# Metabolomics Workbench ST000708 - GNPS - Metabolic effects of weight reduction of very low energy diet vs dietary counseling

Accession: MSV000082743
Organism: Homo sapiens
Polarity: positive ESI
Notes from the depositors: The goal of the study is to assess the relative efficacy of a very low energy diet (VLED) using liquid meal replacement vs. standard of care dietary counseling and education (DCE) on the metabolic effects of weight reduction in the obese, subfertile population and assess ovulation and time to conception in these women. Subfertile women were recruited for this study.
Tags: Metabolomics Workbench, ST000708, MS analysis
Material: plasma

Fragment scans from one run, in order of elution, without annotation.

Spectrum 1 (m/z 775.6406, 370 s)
758.568, 100
717.590, 36
184.076, 27
502.321, 15
575.508, 8
496.332, 5
603.529, 4
717.547, 4
478.339, 3

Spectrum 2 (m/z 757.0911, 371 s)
184.073, 100
502.333, 19
469.802, 13

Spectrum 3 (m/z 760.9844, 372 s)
184.073, 100
185.076, 30
186.077, 13
124.999, 5
758.157, 3

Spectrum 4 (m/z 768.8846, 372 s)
760.565, 100
184.074, 85
759.564, 75
761.578, 49
758.557, 44
758.591, 25
760.604, 19
185.077, 16
762.600, 11
186.072, 6
582.564, 5
124.999, 2

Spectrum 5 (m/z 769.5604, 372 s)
758.565, 100
759.572, 20
184.072, 20
721.477, 16
597.483, 12
502.330, 4
575.506, 3

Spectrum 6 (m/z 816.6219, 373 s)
758.569, 100
184.073, 14
631.555, 11
630.554, 2

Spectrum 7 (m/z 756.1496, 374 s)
184.071, 100

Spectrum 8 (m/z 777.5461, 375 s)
777.542, 100
502.329, 16
478.328, 13
575.505, 7
649.422, 5
772.513, 2
664.268, 2
775.065, 2
490.299, 1
758.562, 1
592.540, 1
649.932, 1
419.253, 1
479.336, 1
503.339, 1
737.440, 1
478.257, 1
637.925, 1

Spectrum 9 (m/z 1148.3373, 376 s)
780.552, 100
758.568, 67
1148.332, 33
781.557, 14
759.571, 9
721.476, 9
184.074, 7
597.481, 3

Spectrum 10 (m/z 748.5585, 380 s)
361.274, 100
388.261, 72
607.505, 56
184.073, 30
359.259, 25
390.277, 17
185.075, 9
484.282, 8
579.536, 8
730.512, 6
203.179, 5
186.077, 4
269.227, 4
387.291, 3
290.284, 3
462.298, 3

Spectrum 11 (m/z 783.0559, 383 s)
184.072, 100
781.550, 35
759.566, 31
780.536, 27
758.590, 15
185.072, 14
780.581, 12
758.566, 12
599.493, 10
722.511, 7
783.053, 6
748.499, 6
747.519, 5
597.464, 5
624.498, 4
600.500, 4
598.475, 4
758.545, 4

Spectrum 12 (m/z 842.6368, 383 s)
784.584, 100
842.628, 22
657.571, 13
184.072, 11
656.566, 2

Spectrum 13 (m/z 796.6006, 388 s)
580.536, 100
184.072, 18
779.561, 16
579.533, 14

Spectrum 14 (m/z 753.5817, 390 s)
753.587, 100
694.512, 23
570.522, 18
742.575, 18
580.537, 4
705.479, 3
184.073, 3
743.569, 2
706.482, 1
743.604, 1
705.450, 1
146.981, 1
742.636, 1

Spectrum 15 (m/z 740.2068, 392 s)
599.498, 100
625.523, 34
681.504, 30
184.074, 25
737.600, 21
625.486, 15
184.062, 8

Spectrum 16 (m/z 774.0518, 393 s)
184.073, 100
185.076, 15
625.514, 4
125.000, 4
633.517, 4
762.450, 3
742.574, 3
771.120, 3
186.078, 2
625.534, 2

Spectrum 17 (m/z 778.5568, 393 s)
778.558, 100
637.517, 34
579.531, 32
742.564, 10
184.074, 8
764.538, 7
593.559, 6
766.537, 4
743.598, 3
765.553, 3
605.550, 3
764.569, 3
705.481, 3
755.513, 2
593.537, 2
755.491, 2
589.514, 2
631.512, 1

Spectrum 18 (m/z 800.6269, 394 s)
742.573, 100
800.623, 26
184.072, 14

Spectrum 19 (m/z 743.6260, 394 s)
184.073, 100
602.521, 52
185.076, 26
741.201, 7
503.330, 5
124.999, 4
601.518, 3
502.328, 3
481.347, 2

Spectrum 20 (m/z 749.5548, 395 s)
386.276, 100
385.272, 84
364.260, 46
608.510, 38
365.265, 37
731.523, 6
509.287, 6
508.283, 4
266.283, 4
279.266, 3
280.273, 3
267.287, 3
747.142, 3
607.505, 2

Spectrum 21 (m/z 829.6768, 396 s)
742.572, 100
601.515, 18
771.597, 18
829.672, 16
184.071, 16
771.634, 6
770.588, 6
644.562, 6
742.484, 5
770.612, 4
610.526, 3
769.497, 3
742.458, 3
185.076, 2

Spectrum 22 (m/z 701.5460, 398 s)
338.276, 100
337.273, 90
560.509, 51
364.262, 46
365.264, 43
311.256, 12
312.263, 11
390.276, 9
391.279, 8
683.511, 7
461.280, 6
266.283, 4
267.286, 4
559.503, 4
280.272, 4
279.267, 4
435.279, 4
699.295, 3

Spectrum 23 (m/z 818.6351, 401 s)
760.582, 100
184.073, 22

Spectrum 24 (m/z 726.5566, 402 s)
585.518, 100
362.277, 63
363.280, 43
365.266, 36
361.274, 34
364.261, 28
366.268, 23
337.273, 9
708.525, 7
390.278, 6
485.283, 5
486.292, 5
584.520, 5
203.177, 3
269.226, 3
204.183, 3
267.285, 3
279.268, 3

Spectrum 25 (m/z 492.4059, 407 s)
475.297, 100
102.128, 74
363.171, 70
419.230, 43
307.112, 23
149.021, 18
391.284, 17
251.046, 14
100.115, 8
383.033, 4
60.085, 3

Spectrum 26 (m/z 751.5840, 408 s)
362.276, 100
361.273, 89
610.527, 73
390.275, 70
391.279, 64
733.534, 11
485.285, 10
388.294, 8
484.283, 7
387.288, 6
203.178, 5
609.523, 5
749.150, 4
292.298, 4
269.224, 4
293.301, 4
270.229, 4
364.260, 3

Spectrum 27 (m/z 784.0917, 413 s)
184.071, 100
726.546, 12
363.295, 9
781.562, 8
726.576, 6

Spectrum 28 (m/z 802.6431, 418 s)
744.589, 100
184.072, 12
603.533, 7

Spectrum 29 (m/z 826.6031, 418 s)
826.605, 100
627.533, 49
768.555, 42
769.555, 3
341.302, 2
766.533, 2
59.064, 1
739.535, 1
766.580, 1
603.532, 1

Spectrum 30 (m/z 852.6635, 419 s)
628.534, 100
794.602, 62
627.529, 25
792.511, 9
184.073, 8
751.532, 6
653.556, 6
341.302, 5
817.626, 4
225.101, 4
751.562, 3
749.460, 3
447.288, 3
342.312, 2
792.554, 2

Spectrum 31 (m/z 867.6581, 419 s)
768.552, 100
807.501, 95
627.533, 89
764.463, 39
867.658, 27
341.307, 8
344.193, 4
343.193, 4
806.526, 3
763.460, 3
480.178, 3
806.494, 3

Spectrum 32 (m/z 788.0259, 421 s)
184.073, 100
788.036, 58
627.544, 22
185.075, 18
628.546, 7
603.531, 6
763.475, 6
124.995, 5
343.183, 4
603.546, 4
186.071, 4
766.526, 3
628.515, 2

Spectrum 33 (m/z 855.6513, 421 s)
768.553, 100
627.532, 95
855.658, 47
795.486, 18
797.628, 11
797.644, 9
770.578, 5
768.607, 4
88.112, 3
768.506, 2

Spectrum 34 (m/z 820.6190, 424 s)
762.599, 100
820.627, 63
184.073, 17

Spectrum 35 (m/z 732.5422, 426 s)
591.532, 100
184.072, 31

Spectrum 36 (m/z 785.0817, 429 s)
726.509, 100
601.516, 63
602.520, 53
725.499, 46
184.072, 29
579.533, 25
146.980, 21
725.526, 18
580.543, 17
492.345, 7
785.093, 5
456.262, 3
783.066, 3
725.562, 3
455.245, 3
147.999, 3
580.514, 3
455.269, 2

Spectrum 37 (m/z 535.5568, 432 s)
265.272, 100
264.268, 92
517.517, 21
282.279, 13
283.282, 13
253.271, 9
252.269, 7
505.518, 5
270.279, 2
271.282, 2

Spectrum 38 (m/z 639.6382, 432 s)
639.641, 100
88.112, 35
534.528, 18
552.529, 13
264.271, 7
311.303, 3
637.581, 2
534.487, 2
312.296, 1
283.268, 1

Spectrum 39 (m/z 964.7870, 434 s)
574.519, 100
964.799, 56
413.260, 18
788.624, 6
788.597, 6
580.526, 3

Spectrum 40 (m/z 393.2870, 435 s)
150.026, 100
149.024, 77
151.029, 55
168.038, 15
376.266, 13
376.254, 10
167.026, 10
169.038, 10
281.168, 9
57.070, 7
167.037, 4
113.131, 4
71.087, 2
280.160, 2

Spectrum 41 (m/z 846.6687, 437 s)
788.611, 100
184.071, 11
705.581, 3

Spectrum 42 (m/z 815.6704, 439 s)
728.557, 100
184.072, 77
337.273, 30
392.293, 20
587.539, 12
185.075, 11
813.027, 4

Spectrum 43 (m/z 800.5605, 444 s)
184.072, 100
800.554, 58
185.076, 16
757.504, 7
782.658, 4
659.546, 4

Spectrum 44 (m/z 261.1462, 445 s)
98.975, 100
140.999, 40
99.977, 38
159.036, 33
160.000, 22
160.031, 22
201.093, 21
140.000, 19
158.997, 18
54.986, 13
219.123, 13
71.951, 12
141.033, 10
177.071, 8
201.124, 4

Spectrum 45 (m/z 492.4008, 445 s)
102.128, 100
475.297, 22
363.165, 17
307.109, 11
251.046, 9
149.025, 5
100.122, 5
419.247, 4
475.163, 4
221.107, 2
165.049, 2

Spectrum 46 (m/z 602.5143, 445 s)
602.514, 100
88.113, 57
600.600, 1

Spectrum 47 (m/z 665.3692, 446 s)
548.539, 100
264.268, 35
566.551, 31
567.263, 26
623.333, 16
665.372, 13
605.317, 13
215.143, 8
511.189, 7
530.525, 6
361.098, 4
159.083, 4
282.278, 4
630.554, 3
252.266, 3
315.139, 3
241.056, 3
297.124, 3

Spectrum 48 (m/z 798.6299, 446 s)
798.638, 100
391.284, 32
184.073, 12
657.567, 8
149.023, 5
755.478, 3
657.596, 3
796.001, 3
167.037, 3
184.093, 2
615.516, 2
593.552, 2
755.522, 2
185.985, 2
755.494, 2

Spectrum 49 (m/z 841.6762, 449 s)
754.573, 100
656.568, 30
363.285, 26
184.072, 18
613.557, 14
392.288, 13
781.522, 11
754.631, 6
486.287, 5
781.457, 4
794.627, 3

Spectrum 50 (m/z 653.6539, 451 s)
653.649, 100
88.113, 37
548.528, 16
548.550, 14
566.537, 8
264.262, 8
59.062, 4

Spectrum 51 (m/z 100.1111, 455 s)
100.113, 100
55.057, 98
83.087, 97
58.069, 7
53.041, 4
59.064, 2

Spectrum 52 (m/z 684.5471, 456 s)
684.555, 100
339.292, 40
667.520, 15
293.225, 14
385.281, 12
649.522, 9
311.236, 7
169.112, 6
580.559, 5
523.478, 5
667.468, 5
649.494, 4
247.243, 3
425.342, 3
215.173, 2
411.305, 2
429.089, 2
339.338, 2

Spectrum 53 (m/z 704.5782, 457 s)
313.272, 100
392.292, 69
563.542, 36
436.281, 10
294.311, 9
307.300, 7
686.541, 4
466.330, 4
702.323, 4
341.300, 3
239.232, 2

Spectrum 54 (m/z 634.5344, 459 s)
634.532, 100
313.274, 39
617.494, 17
337.279, 15
599.517, 11
287.231, 9
617.532, 8
599.505, 8
361.286, 6
599.489, 5
599.529, 3
361.271, 2

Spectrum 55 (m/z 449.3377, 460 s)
59.062, 100

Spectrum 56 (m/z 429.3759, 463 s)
429.371, 100
165.089, 14
163.111, 5
191.109, 3
177.088, 2
341.018, 2
187.147, 2
149.095, 2
176.081, 1
215.142, 1
189.125, 1
175.108, 1
383.349, 1
347.294, 1

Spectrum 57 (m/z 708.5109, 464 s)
708.507, 100
663.445, 31
663.467, 24
495.267, 21
607.405, 15
551.332, 14
607.375, 11
642.503, 6
649.546, 5
88.113, 5
576.486, 5
439.199, 4
663.420, 3
691.486, 3
593.517, 2
691.458, 1

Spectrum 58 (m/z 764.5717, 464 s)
764.566, 100
579.532, 15
102.127, 11
663.451, 3
705.478, 2
762.126, 1
184.074, 1
617.168, 1
607.374, 1
495.260, 1
551.323, 1

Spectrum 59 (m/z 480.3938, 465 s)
88.113, 100
480.392, 96
89.115, 32

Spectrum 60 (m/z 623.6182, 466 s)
623.621, 100
59.059, 1
59.066, 1

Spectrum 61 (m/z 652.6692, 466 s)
652.669, 100
88.111, 16
565.571, 16

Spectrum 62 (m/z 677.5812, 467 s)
677.578, 100
579.543, 44
59.064, 16
617.164, 9
617.191, 5
579.502, 2

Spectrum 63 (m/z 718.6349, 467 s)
718.634, 100
603.528, 27
100.112, 18
184.074, 5
658.482, 4
327.286, 3
701.537, 3
658.463, 3
341.290, 2
577.531, 2
406.322, 2
83.087, 2
658.516, 2
603.076, 2
320.207, 1
346.214, 1
392.296, 1
683.626, 1

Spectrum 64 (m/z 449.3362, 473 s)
449.340, 100
59.062, 52
227.197, 2
350.355, 1
222.920, 1

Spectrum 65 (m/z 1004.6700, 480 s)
1004.670, 100
550.324, 45
986.670, 18
494.260, 9
768.511, 7
768.481, 5
944.541, 5
219.172, 4
391.291, 4
944.437, 3
892.539, 3
365.241, 3
392.275, 3
986.619, 2
306.273, 2
421.313, 2
617.496, 2
614.546, 2

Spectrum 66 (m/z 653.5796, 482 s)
653.570, 100
59.062, 14
88.115, 2
492.397, 1
636.533, 1
311.233, 1
552.575, 1
293.226, 1
464.371, 1
269.224, 1
463.378, 1
59.085, 1
433.382, 1
413.257, 1
102.130, 1
354.263, 1
88.107, 1

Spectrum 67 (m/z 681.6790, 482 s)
664.451, 100
608.394, 24
552.337, 16
496.269, 16
681.677, 11
576.570, 6
495.254, 5
599.513, 4
607.381, 4
591.369, 4
495.308, 3
88.113, 3
495.264, 3
59.063, 2
576.599, 2
551.334, 2

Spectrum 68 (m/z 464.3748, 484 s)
464.368, 100
74.097, 56
431.082, 36
447.110, 30
343.018, 24
341.014, 19
342.024, 18
429.084, 13
147.067, 11
149.023, 7
447.086, 6
88.110, 6
73.047, 5

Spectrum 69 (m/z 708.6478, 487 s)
708.657, 100
88.112, 56
495.259, 13
621.593, 11
691.462, 5
495.298, 4
691.443, 4
663.470, 4
89.117, 4
559.381, 4
519.351, 3
663.425, 3
648.140, 3
607.389, 2
268.259, 2
603.589, 2
88.077, 2
179.011, 2

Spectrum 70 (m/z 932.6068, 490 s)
932.619, 100
876.542, 44
820.479, 31
219.173, 26
255.137, 7
764.431, 6
714.432, 6
311.197, 5
199.074, 3
764.391, 3
199.085, 2

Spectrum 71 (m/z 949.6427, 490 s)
949.641, 100
889.610, 38
219.174, 31
876.545, 31
932.627, 20
889.643, 12
820.489, 12
932.586, 12
255.139, 10
837.675, 7
311.199, 7
838.682, 6
644.527, 4
199.074, 4
820.466, 4
708.373, 3
658.343, 3
778.618, 2

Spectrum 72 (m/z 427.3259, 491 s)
427.328, 100
418.328, 31
162.944, 12
264.266, 11
418.309, 10
222.021, 6
86.101, 4
185.115, 3
308.219, 2
121.106, 2
184.071, 2
93.065, 2
118.918, 1

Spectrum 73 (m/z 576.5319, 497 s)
576.533, 100
559.380, 21
277.214, 9
177.116, 3
133.090, 2
175.106, 2
102.132, 2
447.279, 2
559.529, 1
558.584, 1
233.194, 1
88.114, 1

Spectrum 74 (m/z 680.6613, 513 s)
663.453, 100
607.386, 34
680.666, 30
551.328, 22
495.269, 16
575.508, 16
407.321, 14
383.317, 12
565.511, 8
409.329, 6
439.204, 6
381.308, 4
383.343, 3
59.062, 3
547.467, 3
645.577, 2
